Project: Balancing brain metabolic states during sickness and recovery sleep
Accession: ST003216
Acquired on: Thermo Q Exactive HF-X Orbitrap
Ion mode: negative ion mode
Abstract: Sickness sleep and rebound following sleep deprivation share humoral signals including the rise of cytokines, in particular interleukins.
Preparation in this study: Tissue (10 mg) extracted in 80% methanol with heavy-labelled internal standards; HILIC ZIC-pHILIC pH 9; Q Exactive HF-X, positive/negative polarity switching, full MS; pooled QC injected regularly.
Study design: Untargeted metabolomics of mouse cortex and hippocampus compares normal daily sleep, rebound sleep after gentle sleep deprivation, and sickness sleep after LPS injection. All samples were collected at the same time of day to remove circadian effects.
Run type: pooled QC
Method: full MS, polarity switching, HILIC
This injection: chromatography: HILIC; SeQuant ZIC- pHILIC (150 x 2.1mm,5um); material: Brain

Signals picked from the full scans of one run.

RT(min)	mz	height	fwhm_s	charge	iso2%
9.35	96.993	4.7e5	12	-	-
9.35	86.025	4.0e5	10	-	-
9.35	425.137	3.6e5	6	-	-
9.37	129.092	2.5e6	27	-	-
9.37	132.033	1.1e6	9	-	-
9.37	108.042	8.5e5	9	-	-
9.37	133.061	6.6e5	11	-	-
9.37	185.155	6.6e5	69	-	-
9.37	98.025	6.3e5	59	-	-
9.37	132.019	5.6e5	12	-	-
9.37	71.014	5.4e5	8	-	-
9.37	91.050	5.0e5	7	-	-
9.39	273.038	2.8e6	8	-	-
9.39	161.045	7.6e5	15	-	-
9.39	411.079	7.5e5	7	-	-
9.39	133.027	5.4e5	10	-	-
9.41	371.071	1.6e6	11	1	-
9.41	386.062	6.6e5	6	-	-
9.41	233.155	4.3e5	345	-	-
9.41	131.035	3.2e5	28	-	-
9.42	166.029	3.7e5	4	-	-
9.42	329.060	3.1e5	9	-	-
9.44	135.030	1.9e6	10	-	-
9.44	156.946	1.5e6	32	-	-
9.44	368.036	5.8e5	4	-	-
9.44	382.100	3.8e5	8	-	-
9.48	346.055	4.5e6	8	1	3
9.48	121.029	4.2e6	27	-	-
9.48	78.959	3.4e6	3	-	-
9.48	304.044	8.9e5	7	-	-
9.48	365.002	5.2e5	8	-	-
9.48	351.006	4.3e5	7	-	-
9.48	382.094	4.0e5	8	-	-
9.50	115.076	4.3e6	16	-	-
9.50	143.108	3.1e6	28	-	-
9.50	248.984	1.9e6	10	-	-
9.50	300.049	1.6e6	10	1	-
9.50	212.963	8.7e5	8	-	-
9.50	402.987	8.6e5	7	-	-
9.50	76.970	6.9e5	28	-	-
9.50	366.966	5.6e5	6	-	-
9.50	103.004	5.0e5	16	-	-
9.50	191.020	5.0e5	33	-	-
9.50	326.961	4.0e5	10	-	-
9.50	346.970	4.0e5	9	-	-
9.50	247.049	3.0e5	12	-	-
9.52	252.988	6.7e5	9	-	-
9.52	207.015	6.3e5	10	-	-
9.52	192.988	3.8e5	8	-	-
9.52	659.115	3.3e5	6	1	-
9.54	495.042	4.5e6	7	1	4
9.54	174.088	9.6e5	9	-	-
9.54	131.082	6.3e5	8	-	-
9.54	555.009	4.7e5	7	-	-
9.54	312.955	4.2e5	9	-	-
9.54	103.999	3.5e5	83	-	-
9.54	270.932	3.2e5	8	-	-
9.55	274.105	2.0e6	9	1	-
9.55	170.997	3.9e5	7	-	-
9.55	280.023	3.4e5	9	-	-
9.55	111.020	3.2e5	7	-	-
9.57	135.030	3.8e6	15	-	-
9.57	87.045	3.3e6	65	-	-
9.57	73.029	2.7e6	19	1	-
9.57	428.026	2.4e6	8	1	-
9.57	487.100	2.0e6	8	1	-
9.57	647.065	2.0e6	7	1	5
9.57	405.011	1.0e6	8	1	-
9.57	89.024	9.8e5	9	-	-
9.57	93.001	9.5e5	129	-	-
9.57	211.001	6.4e5	10	-	-
9.57	498.993	5.6e5	9	1	-
9.57	464.977	4.3e5	8	-	-
9.57	80.758	3.5e5	10	-	-
9.57	401.025	3.0e5	7	-	-
9.59	101.061	4.0e6	31	-	-
9.59	401.006	9.7e5	9	1	-
9.59	553.048	5.6e5	6	1	-
9.59	233.078	3.0e5	9	-	-
9.61	493.027	1.5e6	7	1	-
9.61	334.126	8.6e5	8	1	-
9.61	341.004	5.0e5	8	-	-
9.63	99.009	6.8e5	10	-	-
9.63	344.039	5.1e5	8	-	-
9.65	171.139	1.6e6	12	-	-
9.65	156.030	1.1e6	21	-	-
9.65	194.906	5.5e5	10	-	-
9.65	268.916	4.4e5	9	-	-
9.65	172.958	3.4e5	17	-	-
9.65	250.973	3.1e5	11	-	-
9.67	148.033	3.4e6	7	-	-
9.67	338.989	2.1e6	8	1	-
9.67	246.968	1.3e6	9	-	-
9.67	278.528	8.9e5	9	2	-
9.67	429.058	5.4e5	8	-	-
9.67	398.955	4.3e5	8	-	-
9.67	174.947	3.6e5	11	-	-
9.67	580.047	3.2e5	10	-	-
9.67	409.113	3.1e5	6	-	-
9.69	115.076	4.2e6	4	-	-
9.69	210.028	2.1e6	3	-	-
9.69	258.038	1.2e6	8	-	-
9.69	253.050	9.0e5	11	1	-
9.69	171.041	3.0e5	9	-	-
9.70	317.028	1.1e6	9	1	-
9.70	251.004	4.8e5	10	-	-
9.72	156.946	1.5e6	10	-	-
9.72	103.040	1.0e6	10	-	-
9.72	89.024	9.7e5	14	-	-
9.72	259.022	9.6e5	9	-	-
9.72	628.057	3.1e5	9	-	-
9.74	78.959	4.4e6	11	-	-
9.74	138.020	3.8e6	41	1	-
9.74	129.092	2.3e6	13	-	-
9.74	302.533	2.3e6	10	2	-
9.74	84.009	1.6e6	58	-	-
9.74	247.031	1.4e6	9	-	-
9.74	101.024	1.3e6	9	1	-
9.74	275.125	1.0e6	8	1	-
9.74	67.343	6.6e5	9	-	-
9.74	328.981	4.7e5	9	-	-
9.74	172.025	4.6e5	9	-	-
9.74	421.065	4.2e5	6	-	-
9.74	67.344	4.1e5	9	-	-
9.76	93.034	4.2e6	65	-	-
9.76	101.061	3.9e6	9	-	-
9.76	230.115	4.4e5	9	-	-
9.76	234.923	4.0e5	34	-	-
9.76	192.018	3.8e5	7	-	-
9.76	147.015	3.7e5	10	-	-
9.78	135.030	4.5e6	6	-	-
9.78	121.029	4.1e6	17	-	-
9.78	219.175	3.1e6	46	-	-
9.78	613.140	1.4e6	9	1	7
9.78	273.038	9.0e5	8	1	-
9.78	243.027	8.9e5	9	-	-
9.78	637.059	6.7e5	6	-	-
9.78	280.104	3.9e5	9	-	-
9.80	143.108	3.1e6	12	-	-
9.80	239.034	1.3e6	10	-	-
9.82	504.000	1.3e6	7	1	-
9.82	448.004	6.8e5	7	-	-
9.82	853.053	6.5e5	7	1	-
9.82	601.987	3.4e5	7	-	-
9.82	240.018	3.3e5	7	-	-
9.84	346.056	2.6e6	8	1	-
9.84	134.047	2.4e6	12	1	-
9.84	80.975	1.5e6	11	-	-
9.84	212.507	1.1e6	8	-	-
9.84	774.070	6.6e5	7	1	-
9.84	106.507	5.5e5	9	-	-
9.84	290.968	5.0e5	8	-	-
9.84	106.508	4.2e5	9	-	-
9.85	207.015	1.2e6	25	-	-
9.85	589.024	3.7e5	6	-	-
9.85	523.004	3.0e5	7	-	-
9.87	73.029	1.9e6	9	-	-
9.87	173.016	1.8e6	9	2	-
9.87	101.024	1.6e6	16	-	-
9.87	488.059	9.9e5	6	1	-
9.87	695.088	3.1e5	6	-	-
9.89	145.014	4.2e6	8	1	-
9.89	229.012	3.6e6	6	1	-
9.89	179.056	2.0e6	3	-	-
9.89	132.030	1.0e6	19	-	-
9.89	303.013	6.1e5	5	-	-
9.89	217.989	5.0e5	6	-	-
9.89	340.998	3.9e5	5	-	-
9.91	101.061	4.1e6	6	-	-
9.91	138.020	3.8e6	11	-	-
9.91	143.108	3.1e6	6	-	-
9.91	297.955	5.4e5	4	-	-
9.91	259.971	5.1e5	6	-	-
9.93	445.017	1.4e6	6	-	-
9.93	219.978	6.1e5	9	-	-
9.93	139.999	4.5e5	7	-	-
9.93	178.952	3.0e5	18	-	-
9.93	96.960	2.9e5	7	-	-
9.93	715.982	2.9e5	4	-	-
9.95	196.895	1.4e6	17	-	-
9.95	96.962	1.1e6	4	-	-
9.95	335.966	8.7e5	8	-	-
9.95	140.026	4.2e5	8	-	-
9.97	158.925	2.2e6	3	-	-
9.97	96.962	1.7e6	4	-	-
9.97	433.942	6.4e5	9	-	-
9.97	770.916	4.6e5	6	-	-
9.97	672.939	4.4e5	6	-	-
9.97	96.966	3.4e5	7	-	-
9.99	531.920	8.1e5	10	-	-
9.99	78.953	6.3e5	6	-	-
10.00	143.108	3.0e6	7	-	-
10.00	194.951	9.5e5	10	-	-
10.00	194.925	7.5e5	6	-	-
10.00	457.888	7.1e5	15	-	-
10.00	629.897	5.1e5	10	-	-
10.00	194.953	4.6e5	8	-	-
10.00	176.940	4.3e5	9	-	-
10.00	99.009	3.9e5	6	-	-
10.00	727.874	3.0e5	6	-	-
